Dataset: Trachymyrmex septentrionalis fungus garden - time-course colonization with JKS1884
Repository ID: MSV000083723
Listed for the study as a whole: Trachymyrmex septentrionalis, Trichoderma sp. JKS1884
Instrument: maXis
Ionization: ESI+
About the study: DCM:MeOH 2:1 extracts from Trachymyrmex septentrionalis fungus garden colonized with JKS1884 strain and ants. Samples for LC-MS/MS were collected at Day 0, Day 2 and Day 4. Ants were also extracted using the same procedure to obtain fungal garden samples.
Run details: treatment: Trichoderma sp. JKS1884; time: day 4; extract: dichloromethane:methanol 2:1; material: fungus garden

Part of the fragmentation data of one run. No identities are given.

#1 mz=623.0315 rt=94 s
540.0054 100
623.0322 90
477.9887 36
558.0154 36
475.9935 23
393.9697 23
455.9882 20
415.9713 16
413.9762 14
331.9538 12
541.0082 10
351.9603 8
289.9431 6
457.9814 6
287.9466 5
291.9403 5
478.9869 5
353.9554 4
373.9631 4
329.9559 4
290.9279 4
559.0207 4
395.9660 4
333.9504 4
125.9955 3

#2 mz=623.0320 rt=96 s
540.0052 100
623.0314 88
477.9887 38
558.0164 33
393.9693 24
475.9932 23
455.9861 21
413.9764 14
415.9718 14
331.9526 12
541.0092 10
351.9589 8
457.9832 7
289.9444 7
333.9476 5
287.9484 5
559.0195 5
269.9359 5
395.9649 5
353.9567 4
329.9571 4
311.9479 4
291.9390 4
478.9841 4
290.9263 4
352.9424 4
373.9659 4
125.9967 4

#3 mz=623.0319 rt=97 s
540.0060 100
623.0317 91
477.9898 39
558.0164 32
475.9935 25
393.9710 21
455.9870 21
413.9763 14
415.9717 14
331.9528 12
541.0084 11
351.9592 10
289.9431 6
457.9833 6
353.9550 5
287.9479 5
478.9881 5
269.9377 5
559.0214 4
291.9386 4
373.9640 4
290.9303 4
395.9645 4
333.9505 4
391.9757 4

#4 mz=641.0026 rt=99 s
602.0260 100
640.9962 15
603.0338 13
518.0035 9
525.1454 7
539.9962 6
448.0507 6
156.0807 5
396.0960 5
357.1797 5
247.0917 5
353.0639 5
358.0725 5
380.1523 4
400.1300 4
237.0603 4
604.0253 4
587.8590 4
602.2047 4

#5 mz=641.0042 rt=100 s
602.0271 100
641.0029 11
603.0385 9
603.0107 9
604.0366 8
455.9803 8
582.0164 7
637.9599 7
247.8937 6
228.1343 6
507.1207 6
213.1242 6
340.2689 6
308.1702 6
331.0012 6
561.9998 6
185.1200 6
224.1277 5
622.0277 5
262.1268 5
297.0859 5
453.9746 5
391.1727 5

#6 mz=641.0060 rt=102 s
602.0251 100
603.0223 16
641.0133 11
562.0109 7
268.9184 6
178.0362 6
387.1337 6
539.9964 6
255.1382 5
292.9833 5
318.0119 5
540.2076 5
427.0582 5
459.2184 5
499.8292 5
582.0007 5
556.9407 5
110.0486 5
327.1308 5
456.0256 5
541.0029 5

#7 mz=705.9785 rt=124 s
644.0080 100
705.9836 41
602.0223 32
582.0143 12
553.9611 8
603.0412 8
414.8879 8
645.0053 7
645.0461 7
562.0075 7
250.9766 7
353.9790 7
601.9215 7
622.0402 7
447.1163 7
490.2124 7
685.9837 7
520.0394 7
457.1075 6
605.1031 6
400.8234 5
493.9152 5
320.1467 5
365.9587 5
434.9719 5

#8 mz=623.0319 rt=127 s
540.0049 100
623.0305 90
477.9882 38
558.0157 35
475.9933 24
393.9695 22
455.9872 22
413.9766 14
415.9722 13
541.0076 12
331.9527 11
351.9604 8
457.9842 6
289.9434 6
287.9489 5
269.9379 5
373.9626 5
478.9907 5
559.0168 4
291.9384 4
353.9540 4
125.9962 4
329.9567 4
333.9505 4
395.9680 4
290.9267 4

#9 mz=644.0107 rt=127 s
602.0320 100
603.0136 23
517.9937 17
601.9760 16
540.0093 15
371.9677 12
256.1350 12
213.1290 12
573.9854 12
138.0859 11
538.0103 11
571.1968 11
414.9518 10
539.0045 10
248.9291 10
617.9670 10
622.0204 9
395.9673 9
301.1590 9
544.2510 9
601.9434 9
248.9820 9

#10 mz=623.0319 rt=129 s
540.0059 100
623.0328 91
477.9891 39
558.0156 35
393.9692 24
475.9937 24
455.9875 20
413.9751 15
415.9704 14
331.9539 14
541.0099 12
351.9601 11
457.9848 7
289.9446 6
395.9653 5
353.9557 5
290.9266 5
373.9627 5
287.9468 5
478.9904 4
329.9578 4
291.9388 4
269.9370 4
333.9491 4
559.0200 4
391.9759 4
309.9525 4
274.9321 3

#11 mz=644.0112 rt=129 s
644.0096 100
602.0136 69
582.0222 12
603.0302 8
249.8844 8
238.0788 7
283.0928 7
313.1099 7
311.8902 7
280.1017 6
285.1105 6
464.1588 6
491.0692 6
630.9833 6
224.1199 6
259.0977 6
456.0457 6
540.0143 6
237.1224 6
356.1378 6
546.0400 6
321.1213 5
454.0220 5
617.9721 5
417.0895 5

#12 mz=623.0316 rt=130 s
540.0052 100
623.0316 97
477.9886 40
558.0161 37
393.9683 26
475.9921 24
455.9862 21
413.9753 16
331.9525 14
415.9722 12
541.0075 12
351.9588 9
289.9439 8
457.9832 7
353.9535 5
478.9867 5
373.9620 5
329.9558 5
395.9639 4
291.9380 4
333.9523 4
287.9488 4
290.9263 4
269.9362 4
352.9430 4
274.9326 4

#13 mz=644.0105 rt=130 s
644.0096 100
602.0277 64
604.0213 11
582.0203 10
395.9812 8
637.9738 8
455.9701 7
601.9677 7
164.9363 7
490.1674 7
365.0657 7
254.9252 7
502.1256 7
480.0320 7
150.0543 6
394.0252 6
294.1469 6
268.9862 6
398.9537 6
139.0780 6
245.1142 6
218.1181 6
562.0295 6
335.0555 6
264.0848 5
333.0352 5
258.9413 5
439.1731 5

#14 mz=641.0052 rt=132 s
602.0206 100
641.0053 18
603.0205 17
534.2505 7
247.1290 6
540.0072 6
235.1236 6
273.1443 6
625.2200 6
299.1982 5
540.9835 5
340.0835 5
199.1441 5
204.0654 5
285.1505 5
362.1608 5
218.1472 5
479.9956 5

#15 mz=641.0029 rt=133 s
602.0229 100
603.0363 23
540.0096 8
281.1354 8
213.1220 7
189.0879 7
562.0171 6
520.0009 6
353.9396 6
582.0623 6
517.9004 6
264.1401 6
317.1212 6
148.0656 5
631.0073 5
200.0126 5
320.9449 5
136.0627 5
185.1632 5
324.1205 5
370.1932 5
298.1095 5
455.9913 5
582.0219 5
456.9660 5
471.9280 5
533.7090 5
604.0403 4

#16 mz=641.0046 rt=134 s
602.0200 100
540.0023 24
641.0107 21
603.0391 19
604.0298 19
603.0100 16
389.1914 14
639.2042 14
582.0175 13
371.1585 12
545.1672 11
360.2045 11
353.1345 10
441.1615 10
621.1911 10
549.1194 10
358.1363 9
563.1747 9
382.1519 9
625.1923 9
209.0795 9
214.1313 9

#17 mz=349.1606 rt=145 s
190.0744 100
201.1284 14
162.0766 12
206.0451 12
142.0867 9
219.1319 8
187.1066 8
170.0162 8
129.1062 7
137.0257 7
172.0588 7
234.1324 7
116.0383 7
231.1137 7
188.1087 7
120.0941 7
225.0926 7
246.9255 7
132.1073 7
156.1109 7
144.0719 6
258.0432 6
210.1099 6
136.0745 6
148.0591 6
283.0576 6
195.0759 6
289.1391 5

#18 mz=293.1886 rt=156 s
202.1098 100
102.0971 30
145.0521 24
123.1210 15
203.1121 12
228.1207 8
136.0766 6
291.1640 6
129.1050 6
128.1126 5
119.0521 3
193.1404 3
233.0368 3
229.1273 3
162.0746 2
110.0767 2
103.1005 2
124.1231 2
96.0878 2
225.0500 2
179.1261 2

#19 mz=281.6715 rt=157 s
237.1368 100
110.0785 64
220.1064 48
120.0852 43
166.0649 39
204.0443 30
209.1450 24
116.0736 20
251.1512 16
124.0925 16
183.1122 15
205.0487 14
279.1502 13
213.1260 13
121.0851 12
221.1102 11
261.1351 11
214.1106 11
138.0676 11
233.1373 10
144.1010 10
126.0612 9
164.1206 8
253.1633 8
280.0951 8
223.1525 7
159.1142 7
223.1191 7

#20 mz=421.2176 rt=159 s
262.1297 100
144.1061 84
276.1451 80
133.0528 73
244.1152 20
263.1388 16
224.0558 15
258.1337 13
98.1014 12
136.0787 12
209.1301 11
277.1475 11
141.1024 9
216.1256 8
145.1035 8
220.0965 8
134.0563 7
221.0939 6
230.1369 6
403.1784 5
421.2165 5
226.1182 5
120.0827 5
119.0408 5
113.1095 5
162.0766 5
213.1314 5
375.1105 5

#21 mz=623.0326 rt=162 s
540.0056 100
623.0318 92
477.9876 36
558.0168 34
393.9702 23
475.9927 23
455.9862 20
413.9761 16
415.9711 14
331.9535 13
541.0080 12
351.9576 9
289.9431 6
457.9850 6
373.9620 5
395.9662 5
478.9865 4
353.9551 4
290.9250 4
287.9492 4
391.9742 4
269.9381 4
352.9436 3
333.9483 3

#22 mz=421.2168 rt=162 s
262.1289 100
144.1059 56
133.0533 44
276.1449 21
98.1046 12
263.1306 12
244.1190 10
258.1331 6
145.1091 5
136.0795 5
220.1036 3
120.0844 3
166.0893 3
119.0423 3
419.1763 3
216.1248 3
141.1076 3
161.0450 2
134.0558 2
277.1424 2
115.0444 2
403.2119 2

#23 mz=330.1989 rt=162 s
237.1365 100
261.1358 37
171.1526 34
279.1459 33
110.0780 29
166.0663 26
233.1424 25
116.0759 24
185.1659 23
213.1244 22
220.1109 20
262.1353 19
209.1405 16
251.1548 16
173.1315 16
231.1676 12
238.1349 11
174.0782 10
252.1514 9
280.1450 8
293.2029 8
235.1210 8
211.1459 8
276.1463 8
199.1488 8
234.1494 7
235.1444 7
314.1144 7

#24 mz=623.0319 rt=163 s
540.0059 100
623.0319 96
477.9886 39
558.0161 36
393.9702 24
475.9929 22
455.9867 19
413.9758 14
331.9542 14
415.9728 13
541.0093 11
351.9596 10
457.9826 7
289.9430 7
290.9272 5
353.9563 5
373.9654 5
395.9644 5
329.9577 4
478.9855 4
287.9474 4
269.9374 4
333.9488 4
291.9395 4
559.0217 4
125.9949 4

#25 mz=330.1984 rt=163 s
237.1359 100
110.0754 45
166.0650 45
261.1339 41
279.1465 37
233.1412 36
220.1101 35
171.1519 34
213.1262 26
251.1516 21
116.0762 20
238.1354 20
173.1308 15
209.1384 14
231.1697 12
174.0777 9
223.1535 8
218.1283 8
234.1436 8
280.1493 8
167.1564 6
221.1153 6
122.0737 6
229.1544 6
243.0893 6
120.0831 6
205.1443 5
126.0642 5

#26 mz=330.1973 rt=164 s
237.1347 100
166.0633 48
261.1341 47
110.0762 44
213.1256 38
233.1401 37
171.1525 27
279.1463 27
220.1092 27
116.0754 27
251.1534 25
238.1376 19
209.1392 16
173.1293 12
280.1480 10
138.0677 10
199.1423 10
107.0639 7
210.1446 6
287.1899 6
234.1458 6
164.1214 6
231.1710 5
178.1385 5
223.1593 5
221.1131 5
320.2111 5
262.1354 4

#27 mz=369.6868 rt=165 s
248.1146 100
220.1104 50
213.1240 47
136.0815 28
221.1405 28
261.1341 24
116.0747 21
367.1703 21
279.1435 18
188.0732 15
201.1262 15
226.1550 14
166.0594 14
110.0748 13
249.1249 13
223.1547 13
159.0943 12
117.0817 12
281.1005 12
196.1457 12
238.1155 11
134.1047 10
132.0887 9
112.0938 9
158.1183 9
247.1083 8
231.1102 8
209.1547 8

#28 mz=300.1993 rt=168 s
144.1057 100
202.1089 45
216.1239 31
245.1515 16
159.0689 15
123.1212 11
227.1392 8
143.1204 8
98.1032 6
145.0531 6
99.0509 5
116.0742 5
209.1350 5
203.1154 5
189.1252 4
245.1274 4
192.1138 4
217.1265 4
217.1534 4
170.0819 3
187.1110 3
173.1287 3
110.0727 3
115.0479 3
165.1034 3
204.1124 3
228.0275 3
111.1078 3

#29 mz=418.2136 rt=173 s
258.0863 100
262.1290 82
248.1146 49
376.1953 41
202.1086 38
413.1658 29
261.1339 27
216.1242 25
144.1046 23
279.1469 20
220.1082 17
213.1248 17
166.0626 16
244.1195 13
116.0750 12
173.1288 11
123.1223 11
259.0945 11
416.2287 10
233.1403 10
110.0758 10
130.0885 9
145.0524 8
136.0763 8
276.1431 7
280.1448 7
201.1234 7
223.1093 7

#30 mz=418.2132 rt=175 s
258.0874 100
259.0918 23
248.1130 15
262.1282 11
213.1219 9
220.1087 9
413.1620 9
376.1941 8
110.0756 8
234.1136 8
244.1163 6
279.1421 6
144.1074 5
261.1361 5
187.1096 5
286.0813 5
116.0737 5
159.1115 5
166.0645 4
233.1465 4
262.0804 4
276.1442 4
276.0971 4
226.1154 4
377.1971 4
159.0938 4
202.1068 3
130.0923 3

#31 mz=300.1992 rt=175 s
202.1087 100
216.1240 80
123.1208 59
102.0971 58
143.1209 22
159.0693 22
145.0518 19
217.1285 12
203.1133 12
239.0901 8
242.1381 7
228.1285 7
115.0453 7
124.1241 6
128.1075 6
256.1914 6
189.1259 6
245.1490 6
193.1404 6
160.0735 5
162.0754 5
284.1873 5
100.0513 5
227.1389 4
126.0604 4
233.0737 4
101.0303 4
229.1316 4

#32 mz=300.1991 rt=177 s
202.1085 100
102.0973 69
216.1220 67
123.1209 60
143.1200 40
159.0680 29
145.0515 20
203.1088 18
128.1108 13
99.0521 12
245.1458 12
193.1391 10
217.1254 9
239.0888 8
144.1108 8
101.0291 7
189.1265 6
115.0441 6
184.1672 6
228.1563 6
218.1338 6
142.0663 6
126.0593 5
149.1008 5
171.1183 5
149.0618 5
235.1375 4
259.0925 4

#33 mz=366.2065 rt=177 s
208.0980 100
144.1049 26
261.1335 25
166.0633 23
148.0769 19
309.1546 18
220.1102 15
213.1214 14
171.1512 12
251.1506 12
136.0814 11
281.1565 10
116.0746 10
232.0931 9
209.1044 9
233.1392 9
279.1406 9
199.1434 9
202.1090 8
135.0695 8
110.0775 8
167.1119 7
266.0817 6
282.1591 6
166.0868 6
118.0927 6
120.0857 5
197.1364 5

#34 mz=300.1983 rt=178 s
202.1091 100
216.1240 62
143.1208 56
123.1199 37
102.0981 35
159.0690 25
145.0516 15
217.1322 11
203.1105 10
193.1377 7
115.0445 7
171.1121 6
228.1243 5
194.1403 5
128.1165 5
245.1451 5
176.0914 5
298.2217 5
173.1349 4
298.1565 4
132.0969 4
143.0900 4
189.1228 4
140.0736 4
242.1376 4
201.1140 4
120.0829 3
144.0942 3

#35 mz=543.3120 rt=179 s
173.1307 100
201.1253 77
230.1156 46
213.0881 32
196.0582 27
116.0750 17
195.0714 17
228.1357 17
279.1697 16
171.0804 16
314.2061 14
212.1038 13
120.0852 12
183.1087 12
265.1556 12
176.0883 12
197.1286 12
215.1491 12
249.1219 11
157.1349 11
247.0922 10
221.1228 10
252.1373 10
283.1497 10
285.1954 10
217.0849 9
187.1492 9
295.1553 9

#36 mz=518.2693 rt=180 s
262.1274 100
133.0535 24
244.1174 12
263.1346 11
276.1457 9
146.1220 8
229.1556 8
116.0761 7
181.0991 7
232.1246 6
136.0747 6
186.1292 6
132.0844 6
375.2236 6
403.2004 6
214.1286 5
159.0918 5
161.0463 5
178.0885 5
308.1140 5
326.1208 5
291.1491 5
240.1369 5
130.0881 5
185.1637 4
245.1210 4
165.0753 4
172.0684 4

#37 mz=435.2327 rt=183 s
276.1450 100
133.0528 100
258.1355 21
144.1051 17
277.1487 10
98.1000 8
134.0571 5
230.1385 5
234.1099 5
257.1851 5
120.0839 4
245.1526 4
161.0475 3
201.1249 3
213.1224 3
115.0433 3
191.1152 3
435.2361 2
183.1856 2
166.0877 2
279.1341 2
202.0682 2

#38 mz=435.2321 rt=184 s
276.1450 100
133.0527 83
132.0697 43
245.1503 38
258.1344 27
234.1150 23
142.0556 9
183.1488 9
178.0474 7
277.1475 7
110.0780 7
199.1494 6
187.1450 6
435.2283 5
155.1212 5
230.1399 5
279.1310 5
98.1022 4
116.0753 4
395.1450 4
433.1472 4
255.1402 4
193.0997 4
221.1066 4
137.0738 4
173.1362 4
217.0941 4
270.1238 4

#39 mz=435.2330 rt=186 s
276.1442 100
133.0533 69
258.1331 17
132.0690 14
277.1496 11
144.1063 10
245.1508 9
98.1023 6
257.1868 4
134.0553 4
234.1143 4
142.0520 3
161.0460 3
159.0782 2

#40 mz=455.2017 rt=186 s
178.0883 100
296.1123 81
132.0843 75
297.1147 17
278.1016 16
179.0909 12
120.0852 11
133.0869 9
119.0382 5
291.1681 5
200.1404 5
250.1065 4
298.1207 4
130.0699 3
105.0752 2
217.1700 2
455.2018 2
201.1251 2

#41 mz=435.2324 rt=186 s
276.1440 100
133.0529 83
258.1339 23
144.1059 19
277.1472 14
98.1019 8
134.0563 7
132.0693 5
257.1861 5
230.1400 5
115.0438 5
259.1364 4
155.1219 3
201.1221 3
245.1470 3
161.0456 3
216.1249 2
240.1278 2

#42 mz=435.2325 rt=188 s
133.0529 100
276.1444 77
144.1060 22
258.1337 19
277.1461 12
257.1857 9
134.0560 6
155.1228 5
201.1246 5
115.0435 4
98.1024 4
161.0447 3
240.1226 2

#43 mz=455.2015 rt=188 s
178.0883 100
132.0847 53
296.1136 48
297.1139 17
120.0844 13
201.1217 13
179.0912 12
278.1015 10
298.1222 9
344.1245 9
146.0853 9
156.0684 8
213.1202 6
229.1525 6
126.0608 5
200.1379 5
452.2473 5
119.0353 5
186.1279 5
279.1066 5
283.1540 4
103.0611 4
147.0850 4
136.0754 4
169.0975 4
229.1232 4
208.0665 4
273.1710 4

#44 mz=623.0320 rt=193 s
540.0049 100
623.0306 96
477.9874 37
558.0152 36
393.9692 23
475.9927 23
455.9861 21
413.9761 17
415.9719 16
331.9516 12
541.0068 12
351.9586 9
289.9441 7
457.9828 7
478.9842 5
395.9653 5
559.0164 5
311.9451 5
373.9626 5
287.9463 4
353.9540 4
291.9391 4
269.9366 4
290.9279 4
349.9639 4
416.9575 3

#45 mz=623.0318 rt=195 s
540.0035 100
623.0298 94
477.9867 40
558.0154 34
475.9917 25
393.9686 23
455.9848 19
413.9761 16
415.9698 15
331.9524 13
541.0058 12
351.9594 9
289.9427 8
457.9818 6
269.9372 5
478.9855 5
333.9495 5
353.9543 4
395.9666 4
373.9641 4
559.0161 4
291.9390 4
329.9560 4
125.9954 4
287.9495 3

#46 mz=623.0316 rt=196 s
623.0323 100
540.0059 94
477.9890 36
558.0177 31
393.9706 21
475.9934 20
455.9859 18
413.9770 13
541.0068 12
331.9534 12
415.9716 12
351.9594 9
457.9835 6
289.9433 5
559.0244 5
478.9814 5
287.9476 5
290.9271 4
395.9669 4
269.9393 4
329.9590 4
373.9631 4

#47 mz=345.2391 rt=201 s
114.1319 100
233.1655 40
120.0841 26
185.1075 22
175.1195 14
173.1302 11
288.2020 10
271.1750 7
261.1569 7
115.1322 6
121.0908 6
142.0890 6
114.0970 6
146.1184 4
234.1727 4
176.1259 3
227.1766 3
159.0844 3
262.1631 3
202.1055 3
158.0898 3
277.0481 2
227.1531 2
129.0649 2
199.1489 2
234.1423 2
177.1250 2

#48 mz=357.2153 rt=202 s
216.1239 100
202.1052 36
123.1223 17
145.0527 13
159.0676 12
217.1254 10
324.2175 8
197.1306 7
120.0876 7
228.1194 7
355.1755 6
213.1297 5
218.0799 5
245.1366 5
107.0893 5
177.1083 5
178.0600 5
291.1057 4
211.1424 4
331.2038 4
355.2776 4
251.1520 4
268.1739 4
97.0723 4
114.1353 4
208.9189 4
111.0831 4
115.0403 4

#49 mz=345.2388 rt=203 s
114.1320 100
233.1665 25
175.1207 21
120.0847 16
185.1049 9
288.2023 7
261.1618 7
271.1758 5
115.1335 5
234.1692 4
239.1499 2

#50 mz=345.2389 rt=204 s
114.1321 100
233.1660 22
120.0851 20
175.1211 17
185.1064 9
288.2027 9
261.1588 8
271.1760 7
115.1348 7
234.1690 4
114.0952 3
142.0914 2
158.0948 2
143.0865 2

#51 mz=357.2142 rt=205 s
216.1248 100
202.1104 60
159.0683 29
123.1199 25
145.0532 24
217.1309 17
242.1435 17
140.1446 14
99.0506 12
124.1229 11
245.1545 11
165.0668 8
276.1538 8
227.1732 8
245.1926 8
169.1060 7
183.1512 7
115.0485 6
143.1001 6
324.2182 6
189.0923 6
129.1083 6
316.1995 6
215.1472 6
183.1222 5
243.1168 5
355.2076 5
176.0965 5
